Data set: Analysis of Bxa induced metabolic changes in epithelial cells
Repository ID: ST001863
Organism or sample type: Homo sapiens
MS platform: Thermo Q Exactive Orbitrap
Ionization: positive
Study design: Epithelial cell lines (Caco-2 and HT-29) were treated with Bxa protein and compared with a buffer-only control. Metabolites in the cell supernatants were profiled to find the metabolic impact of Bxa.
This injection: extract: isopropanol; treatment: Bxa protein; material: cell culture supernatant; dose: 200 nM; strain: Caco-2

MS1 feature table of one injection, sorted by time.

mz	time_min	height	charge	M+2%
340.394	5.88	3.3e4	1	-
260.165	5.88	2.5e4	-	-
288.308	5.88	2.0e4	-	-
236.165	5.89	1.5e5	1	-
540.317	5.89	6.3e4	1	-
593.443	5.89	5.9e4	2	-
269.021	5.89	4.3e4	-	-
375.918	5.89	2.6e4	-	-
240.150	5.89	1.8e4	-	-
158.027	5.90	9.8e4	-	-
360.196	5.90	6.4e4	1	-
271.019	5.90	1.8e4	-	-
288.280	5.92	8.3e4	1	-
375.099	5.92	6.5e4	1	-
388.158	5.92	3.1e4	1	-
316.310	5.92	2.1e4	-	-
242.284	5.92	2.0e4	-	-
627.088	5.92	1.9e4	-	-
325.039	5.93	1.1e5	1	-
312.363	5.93	7.8e4	1	-
170.092	5.93	5.7e4	-	-
225.160	5.93	4.0e4	-	-
235.079	5.93	1.9e5	-	-
304.285	5.93	6.9e4	-	-
200.237	5.93	6.3e4	1	-
246.095	5.93	5.6e4	1	-
476.063	5.93	3.6e4	1	-
397.081	5.93	2.3e4	-	-
333.320	5.93	2.2e4	-	-
481.176	5.93	2.2e4	-	-
278.175	5.93	2.2e4	-	-
298.347	5.93	1.7e4	-	-
326.212	5.94	1.0e5	1	-
430.390	5.94	7.5e4	1	-
458.883	5.94	2.7e4	-	-
408.788	5.94	2.1e4	-	-
182.985	5.95	1.1e5	-	-
158.027	5.95	9.8e4	-	-
89.507	5.95	5.2e4	-	-
159.969	5.95	5.0e4	-	-
360.348	5.95	3.6e4	-	-
273.160	5.95	3.5e4	-	-
456.885	5.95	2.5e4	-	-
186.981	5.95	2.1e4	-	-
140.962	5.95	1.9e4	-	-
172.956	5.96	1.1e5	-	-
113.964	5.96	9.5e4	-	-
184.986	5.96	4.6e4	-	-
131.930	5.96	4.2e4	-	-
174.953	5.96	3.4e4	-	-
186.222	5.96	2.9e4	-	-
139.988	5.96	2.9e4	-	-
174.957	5.96	2.5e4	-	-
299.890	5.96	2.4e4	-	-
139.963	5.96	1.7e4	-	-
170.081	5.96	9.3e4	-	-
296.046	5.96	1.8e4	-	-
130.159	5.97	1.8e5	-	-
124.087	5.97	1.1e5	1	-
332.316	5.97	1.1e5	-	-
74.096	5.97	4.9e4	-	-
355.935	5.97	4.7e4	-	-
187.999	5.97	3.0e4	-	-
182.081	5.97	2.8e4	-	-
579.427	5.97	2.6e4	2	-
306.002	5.97	1.8e4	-	-
262.038	5.97	1.3e5	1	-
121.966	5.97	1.2e5	-	-
353.937	5.97	1.1e5	-	-
516.131	5.97	6.8e4	1	-
353.223	5.97	5.9e4	1	-
277.090	5.97	5.8e4	-	-
288.124	5.97	5.1e4	1	-
397.213	5.97	2.1e4	-	-
168.077	5.97	1.9e4	-	-
398.994	5.97	1.9e4	-	-
266.075	5.98	1.0e5	1	-
284.332	5.99	1.3e5	1	-
494.812	5.99	9.6e4	-	-
303.884	5.99	8.0e4	-	-
172.956	5.99	6.1e4	-	-
113.964	5.99	5.8e4	-	-
236.939	5.99	4.2e4	-	-
471.796	5.99	3.2e4	-	-
536.823	5.99	1.8e4	-	-
608.192	5.99	4.6e4	1	-
316.332	5.99	2.8e4	-	-
423.065	5.99	2.4e4	-	-
402.358	6.00	4.9e4	1	-
288.282	6.00	4.7e4	-	-
316.310	6.00	2.2e4	-	-
433.020	6.00	5.2e4	-	-
383.197	6.00	2.5e4	1	-
220.069	6.00	2.1e4	-	-
435.018	6.00	2.0e4	-	-
615.456	6.01	4.0e4	2	-
765.181	6.01	2.6e4	-	-
457.090	6.01	5.8e4	1	39
316.334	6.01	1.8e4	-	-
301.036	6.02	1.6e5	1	45
